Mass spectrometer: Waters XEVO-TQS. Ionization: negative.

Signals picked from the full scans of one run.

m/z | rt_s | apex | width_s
255.566 | 482 | 1.9e6 | 55
117.089 | 485 | 3.4e6 | 53
224.773 | 485 | 2.7e6 | 50
224.645 | 485 | 2.5e6 | 29
224.837 | 485 | 2.5e6 | 53
216.771 | 485 | 2.2e6 | 92
450.558 | 485 | 2.0e6 | 29
240.586 | 488 | 1.8e6 | 34
225.029 | 490 | 2.7e6 | 50
233.031 | 490 | 2.5e6 | 40
119.201 | 490 | 2.0e6 | 18
118.753 | 490 | 2.0e6 | 42
154.542 | 490 | 1.9e6 | 40
137.192 | 490 | 1.8e6 | 74
224.901 | 493 | 3.1e6 | 50
95.320 | 493 | 2.2e6 | 21
197.116 | 493 | 2.0e6 | 103
273.043 | 493 | 1.8e6 | 26
168.947 | 493 | 1.8e6 | 11
174.645 | 495 | 2.2e6 | 21
154.990 | 495 | 2.2e6 | 66
195.196 | 498 | 4.4e6 | 13
208.768 | 498 | 2.5e6 | 32
232.903 | 498 | 2.3e6 | 140
197.180 | 498 | 1.9e6 | 63
172.404 | 498 | 1.9e6 | 116
116.833 | 501 | 3.3e6 | 18
196.860 | 501 | 2.6e6 | 58
238.857 | 501 | 2.0e6 | 21
286.743 | 501 | 2.0e6 | 11
196.732 | 501 | 1.9e6 | 76
210.817 | 501 | 1.9e6 | 24
115.104 | 503 | 4.6e6 | 21
94.744 | 503 | 4.6e6 | 26
95.192 | 503 | 3.6e6 | 34
172.916 | 503 | 3.5e6 | 82
116.961 | 503 | 3.1e6 | 63
94.552 | 503 | 3.0e6 | 42
209.024 | 503 | 2.1e6 | 84
196.604 | 503 | 1.9e6 | 37
505.416 | 503 | 1.9e6 | 24
173.108 | 506 | 4.0e6 | 100
117.025 | 506 | 2.9e6 | 66
265.041 | 506 | 2.6e6 | 40
116.640 | 506 | 2.3e6 | 18
141.033 | 506 | 2.2e6 | 21
136.872 | 506 | 1.9e6 | 50
505.608 | 506 | 1.8e6 | 26
194.940 | 509 | 4.6e6 | 34
172.852 | 509 | 4.3e6 | 90
235.080 | 509 | 1.9e6 | 37
117.217 | 511 | 3.1e6 | 18
208.704 | 511 | 3.0e6 | 55
506.056 | 511 | 2.4e6 | 16
116.448 | 511 | 2.3e6 | 32
288.664 | 511 | 1.9e6 | 24
172.596 | 514 | 3.5e6 | 37
191.162 | 514 | 2.8e6 | 45
120.802 | 514 | 2.5e6 | 29
119.009 | 514 | 2.4e6 | 18
217.219 | 514 | 2.2e6 | 53
174.837 | 514 | 2.2e6 | 55
97.049 | 514 | 2.0e6 | 47
136.808 | 514 | 1.8e6 | 90
505.864 | 514 | 1.8e6 | 29
172.980 | 516 | 4.2e6 | 90
240.714 | 516 | 3.3e6 | 37
191.290 | 516 | 2.3e6 | 50
208.896 | 516 | 2.2e6 | 76
286.807 | 516 | 2.2e6 | 100
191.226 | 519 | 2.9e6 | 29
137.000 | 519 | 1.9e6 | 55
210.753 | 519 | 1.9e6 | 97
190.970 | 522 | 5.8e6 | 16
191.034 | 522 | 4.0e6 | 26
190.650 | 522 | 3.5e6 | 21
172.468 | 522 | 2.3e6 | 63
78.994 | 522 | 1.9e6 | 58
194.876 | 524 | 5.8e6 | 42
194.684 | 524 | 4.5e6 | 87
173.172 | 524 | 3.5e6 | 37
190.522 | 524 | 2.8e6 | 21
117.153 | 524 | 2.3e6 | 84
190.842 | 527 | 6.7e6 | 16
194.555 | 527 | 4.6e6 | 63
190.906 | 527 | 4.5e6 | 18
190.714 | 527 | 4.5e6 | 24
190.778 | 527 | 4.3e6 | 16
94.680 | 527 | 4.0e6 | 132
194.619 | 527 | 3.8e6 | 100
191.098 | 527 | 3.7e6 | 24
175.093 | 527 | 2.8e6 | 24
172.532 | 527 | 2.7e6 | 40
233.096 | 527 | 2.7e6 | 32
190.458 | 527 | 2.5e6 | 11
174.901 | 527 | 2.4e6 | 26
190.586 | 527 | 2.0e6 | 32
174.965 | 527 | 1.9e6 | 32
196.668 | 527 | 1.9e6 | 63
134.823 | 530 | 3.8e6 | 16
134.887 | 530 | 2.0e6 | 32
154.798 | 530 | 1.9e6 | 142
95.000 | 532 | 4.7e6 | 150
95.256 | 532 | 4.5e6 | 76
232.967 | 532 | 3.1e6 | 63
264.977 | 532 | 2.5e6 | 66
232.519 | 532 | 2.2e6 | 58
197.244 | 532 | 2.0e6 | 24
292.761 | 532 | 1.9e6 | 55
79.058 | 532 | 1.8e6 | 18
232.583 | 532 | 1.8e6 | 97
172.724 | 535 | 3.9e6 | 45
173.044 | 535 | 3.6e6 | 116
286.999 | 535 | 1.9e6 | 47
172.660 | 538 | 3.5e6 | 87
208.576 | 538 | 3.1e6 | 24
173.236 | 538 | 2.5e6 | 29
195.132 | 540 | 5.5e6 | 18
195.004 | 540 | 4.7e6 | 37
232.839 | 540 | 3.2e6 | 16
194.427 | 540 | 2.9e6 | 87
196.924 | 540 | 2.7e6 | 37
233.160 | 540 | 2.5e6 | 18
173.300 | 540 | 2.3e6 | 82
196.796 | 540 | 2.1e6 | 119
264.593 | 540 | 2.0e6 | 32
78.674 | 540 | 1.9e6 | 26
216.835 | 543 | 2.3e6 | 24
195.068 | 545 | 4.4e6 | 79
94.488 | 545 | 2.6e6 | 90
208.832 | 545 | 2.4e6 | 29
286.551 | 545 | 2.0e6 | 16
194.491 | 548 | 3.7e6 | 63
209.152 | 548 | 2.6e6 | 63
286.679 | 548 | 2.3e6 | 40
210.625 | 548 | 2.3e6 | 42
286.487 | 548 | 2.0e6 | 61
232.647 | 551 | 2.5e6 | 45
232.455 | 551 | 2.1e6 | 26
265.361 | 551 | 2.0e6 | 90
234.888 | 551 | 1.9e6 | 16
286.743 | 551 | 1.9e6 | 53
94.872 | 553 | 4.5e6 | 66
95.064 | 553 | 4.4e6 | 87
116.897 | 553 | 3.1e6 | 74
197.052 | 553 | 2.8e6 | 18
154.926 | 553 | 2.7e6 | 53
155.118 | 553 | 2.2e6 | 71
232.327 | 553 | 1.9e6 | 21
154.542 | 556 | 1.9e6 | 40
267.025 | 559 | 2.0e6 | 26
208.512 | 559 | 1.9e6 | 21
194.299 | 559 | 1.8e6 | 42
94.424 | 561 | 1.9e6 | 53
95.128 | 564 | 4.1e6 | 79
118.817 | 564 | 2.3e6 | 40
155.054 | 564 | 2.0e6 | 66
196.988 | 567 | 2.7e6 | 34
119.137 | 572 | 2.6e6 | 55
154.606 | 574 | 2.3e6 | 21
77.073 | 577 | 1.8e6 | 18
116.576 | 577 | 1.8e6 | 69
264.657 | 580 | 2.3e6 | 55
256.783 | 580 | 2.0e6 | 18
94.936 | 582 | 5.2e6 | 69
94.616 | 582 | 3.8e6 | 71
154.862 | 582 | 1.8e6 | 24
209.088 | 585 | 2.0e6 | 13
324.961 | 585 | 1.8e6 | 26
118.753 | 588 | 2.1e6 | 58
118.945 | 588 | 2.0e6 | 84
119.265 | 590 | 1.9e6 | 58
94.808 | 598 | 5.1e6 | 63
264.913 | 598 | 2.9e6 | 45
265.233 | 598 | 2.6e6 | 26
267.154 | 598 | 1.9e6 | 45
76.817 | 598 | 1.8e6 | 42
264.849 | 601 | 2.2e6 | 26
311.262 | 601 | 2.0e6 | 24
310.813 | 603 | 1.9e6 | 29
136.104 | 609 | 2.1e6 | 50
498.567 | 609 | 1.9e6 | 18
479.171 | 611 | 3.1e6 | 21
248.844 | 611 | 2.7e6 | 37
256.462 | 611 | 2.3e6 | 32
119.201 | 611 | 2.1e6 | 95
119.073 | 614 | 2.4e6 | 61
284.374 | 614 | 2.1e6 | 42
277.012 | 614 | 1.8e6 | 24
451.646 | 617 | 2.6e6 | 32
280.981 | 617 | 2.3e6 | 18
197.180 | 619 | 1.9e6 | 21
478.979 | 622 | 2.7e6 | 47
264.721 | 622 | 1.9e6 | 40
227.270 | 622 | 1.9e6 | 42
264.785 | 625 | 2.4e6 | 47
293.081 | 625 | 1.9e6 | 32
282.582 | 627 | 2.1e6 | 69
265.361 | 630 | 2.3e6 | 26
267.089 | 630 | 2.0e6 | 53
76.689 | 630 | 1.9e6 | 103
256.526 | 632 | 2.2e6 | 100
499.015 | 632 | 2.1e6 | 134
93.208 | 632 | 2.0e6 | 97
265.297 | 638 | 2.6e6 | 18
268.754 | 638 | 2.1e6 | 55
264.593 | 638 | 2.0e6 | 29
284.118 | 638 | 1.9e6 | 116
151.853 | 638 | 1.9e6 | 55
451.134 | 640 | 3.8e6 | 11
478.659 | 640 | 3.4e6 | 21
265.041 | 640 | 2.5e6 | 61
283.862 | 640 | 2.1e6 | 63
479.107 | 640 | 2.1e6 | 74
264.657 | 643 | 2.0e6 | 61
498.375 | 643 | 1.9e6 | 63
269.074 | 646 | 2.0e6 | 90
254.670 | 648 | 6.3e6 | 111
265.169 | 648 | 3.9e6 | 18
451.454 | 648 | 2.8e6 | 113
62.283 | 648 | 2.3e6 | 74
284.438 | 648 | 2.1e6 | 42
266.961 | 651 | 2.9e6 | 29
265.105 | 651 | 2.3e6 | 126
92.823 | 654 | 2.8e6 | 26
499.207 | 654 | 1.9e6 | 61
255.566 | 656 | 4.4e6 | 76
255.822 | 659 | 2.0e6 | 108
248.908 | 659 | 1.8e6 | 92
118.881 | 661 | 2.2e6 | 24
241.162 | 661 | 2.0e6 | 24
172.852 | 664 | 2.5e6 | 29
266.833 | 664 | 2.2e6 | 37
151.597 | 664 | 2.0e6 | 42
248.844 | 664 | 1.8e6 | 90
478.595 | 667 | 3.9e6 | 45
255.630 | 667 | 2.6e6 | 29
256.270 | 672 | 3.1e6 | 26
479.491 | 672 | 2.3e6 | 24
451.902 | 675 | 2.0e6 | 74
256.206 | 677 | 3.3e6 | 24
451.070 | 677 | 3.2e6 | 47
451.774 | 677 | 2.0e6 | 79
151.661 | 677 | 1.8e6 | 34
265.233 | 680 | 2.6e6 | 13
266.577 | 680 | 2.5e6 | 29
576.212 | 680 | 1.8e6 | 32
451.582 | 682 | 3.2e6 | 21
451.518 | 682 | 2.9e6 | 100
266.769 | 685 | 2.4e6 | 34
151.853 | 685 | 2.0e6 | 40
451.326 | 688 | 3.6e6 | 32
92.952 | 688 | 2.7e6 | 16
478.915 | 688 | 2.0e6 | 84
152.045 | 688 | 2.0e6 | 47
477.635 | 688 | 1.9e6 | 66
293.145 | 688 | 1.9e6 | 53
477.763 | 690 | 3.0e6 | 90
283.734 | 690 | 2.7e6 | 58
284.054 | 690 | 2.2e6 | 24
137.128 | 690 | 1.8e6 | 29
284.502 | 693 | 2.7e6 | 47
118.881 | 693 | 2.0e6 | 37
499.079 | 696 | 2.2e6 | 97
93.016 | 696 | 1.8e6 | 66
284.310 | 698 | 2.2e6 | 69
477.827 | 701 | 4.9e6 | 13
256.334 | 701 | 2.6e6 | 71
137.064 | 701 | 2.5e6 | 13
498.631 | 701 | 2.4e6 | 97
479.491 | 701 | 1.9e6 | 34
479.043 | 701 | 1.9e6 | 155
135.655 | 704 | 2.2e6 | 105
255.694 | 706 | 3.2e6 | 16
151.597 | 706 | 2.0e6 | 32
367.211 | 706 | 1.8e6 | 34
451.390 | 709 | 3.8e6 | 13
179.639 | 711 | 4.0e6 | 69
499.143 | 714 | 2.0e6 | 108
478.147 | 717 | 5.1e6 | 50
478.851 | 717 | 2.7e6 | 90
284.374 | 717 | 2.7e6 | 63
267.089 | 717 | 2.3e6 | 40
266.897 | 717 | 2.2e6 | 126
479.171 | 717 | 1.9e6 | 111
283.990 | 719 | 2.6e6 | 29
478.787 | 719 | 2.3e6 | 24
255.822 | 719 | 2.1e6 | 21
116.961 | 722 | 2.8e6 | 24
158.896 | 722 | 1.8e6 | 105
201.086 | 727 | 2.4e6 | 32
116.640 | 730 | 2.2e6 | 58
92.888 | 730 | 2.1e6 | 171
114.656 | 730 | 2.1e6 | 142
265.233 | 735 | 2.0e6 | 13
217.347 | 738 | 4.9e6 | 18
267.218 | 743 | 2.1e6 | 74
174.965 | 743 | 1.9e6 | 18
200.958 | 743 | 1.9e6 | 129
478.915 | 743 | 1.9e6 | 18
479.363 | 746 | 2.2e6 | 150
200.765 | 746 | 2.2e6 | 42
168.691 | 746 | 1.8e6 | 37
265.169 | 746 | 1.8e6 | 126
152.109 | 748 | 3.0e6 | 16
151.981 | 748 | 2.4e6 | 58
267.154 | 748 | 1.9e6 | 42
479.427 | 751 | 2.1e6 | 63
62.091 | 754 | 5.3e6 | 42
479.299 | 754 | 3.2e6 | 24
117.153 | 754 | 2.4e6 | 32
216.707 | 756 | 9.9e6 | 76
216.450 | 756 | 4.5e6 | 97
201.214 | 756 | 3.1e6 | 16
479.107 | 756 | 2.2e6 | 69
135.079 | 756 | 2.0e6 | 26
124.067 | 756 | 2.0e6 | 50
499.207 | 759 | 3.0e6 | 40
58.442 | 759 | 2.8e6 | 13
255.822 | 759 | 1.8e6 | 32
478.723 | 762 | 2.8e6 | 42
136.936 | 762 | 2.3e6 | 13
201.278 | 767 | 2.5e6 | 29
88.726 | 767 | 2.0e6 | 40
116.512 | 767 | 1.8e6 | 24
216.899 | 775 | 1.0e7 | 119
93.144 | 775 | 2.9e6 | 24
200.894 | 775 | 2.6e6 | 45
216.386 | 775 | 2.2e6 | 134
168.627 | 775 | 1.9e6 | 24
172.596 | 775 | 1.9e6 | 69
232.071 | 777 | 1.9e6 | 66
269.138 | 777 | 1.9e6 | 34
170.740 | 777 | 1.8e6 | 45
217.283 | 780 | 7.7e6 | 84
265.105 | 780 | 2.4e6 | 47
158.960 | 780 | 2.3e6 | 58
266.705 | 783 | 2.7e6 | 13
498.887 | 783 | 2.4e6 | 16
479.235 | 783 | 1.9e6 | 21
256.462 | 783 | 1.8e6 | 24
137.192 | 785 | 2.4e6 | 45
282.582 | 785 | 1.8e6 | 42
283.094 | 796 | 7.0e6 | 271
216.514 | 796 | 6.0e6 | 153
116.704 | 796 | 2.1e6 | 26
158.768 | 796 | 1.9e6 | 87
200.829 | 798 | 2.6e6 | 47
479.171 | 798 | 2.6e6 | 45
170.868 | 801 | 2.2e6 | 37
136.680 | 801 | 1.9e6 | 61
171.188 | 801 | 1.9e6 | 16
151.853 | 804 | 2.0e6 | 87
268.882 | 804 | 1.8e6 | 50
172.980 | 806 | 4.2e6 | 13
170.932 | 806 | 3.0e6 | 26
283.862 | 806 | 2.6e6 | 61
171.060 | 806 | 2.0e6 | 37
268.946 | 806 | 1.9e6 | 82
135.015 | 806 | 1.9e6 | 24
498.311 | 809 | 2.4e6 | 45
249.100 | 809 | 1.9e6 | 24
152.173 | 809 | 1.9e6 | 182
267.218 | 812 | 2.4e6 | 66
479.235 | 812 | 2.3e6 | 26
180.919 | 812 | 2.2e6 | 29
172.148 | 814 | 3.9e6 | 34
116.640 | 814 | 2.0e6 | 61
173.172 | 817 | 1.9e6 | 63
178.422 | 819 | 5.7e6 | 11
266.769 | 822 | 2.3e6 | 26
170.612 | 822 | 2.2e6 | 40
151.661 | 822 | 2.2e6 | 84
283.670 | 825 | 2.7e6 | 34
266.513 | 825 | 1.8e6 | 24
147.051 | 825 | 1.8e6 | 71
156.911 | 827 | 1.9e6 | 29
151.981 | 830 | 2.0e6 | 61
266.961 | 830 | 2.0e6 | 55
255.822 | 833 | 2.1e6 | 29
264.977 | 833 | 2.0e6 | 16
232.839 | 833 | 2.0e6 | 24
232.775 | 833 | 1.9e6 | 42
284.246 | 838 | 2.6e6 | 26
168.947 | 838 | 1.8e6 | 63
172.404 | 838 | 1.8e6 | 74
200.894 | 841 | 2.8e6 | 21
172.340 | 841 | 2.6e6 | 21
201.022 | 841 | 2.0e6 | 18
232.135 | 841 | 1.8e6 | 37
266.641 | 848 | 2.4e6 | 32
158.896 | 848 | 2.0e6 | 50
268.690 | 848 | 1.9e6 | 37
88.790 | 854 | 1.9e6 | 18
498.311 | 862 | 1.9e6 | 32
151.661 | 864 | 2.6e6 | 16
479.427 | 872 | 2.1e6 | 32
123.747 | 875 | 1.9e6 | 61
146.731 | 880 | 1.9e6 | 26
173.108 | 885 | 2.2e6 | 66
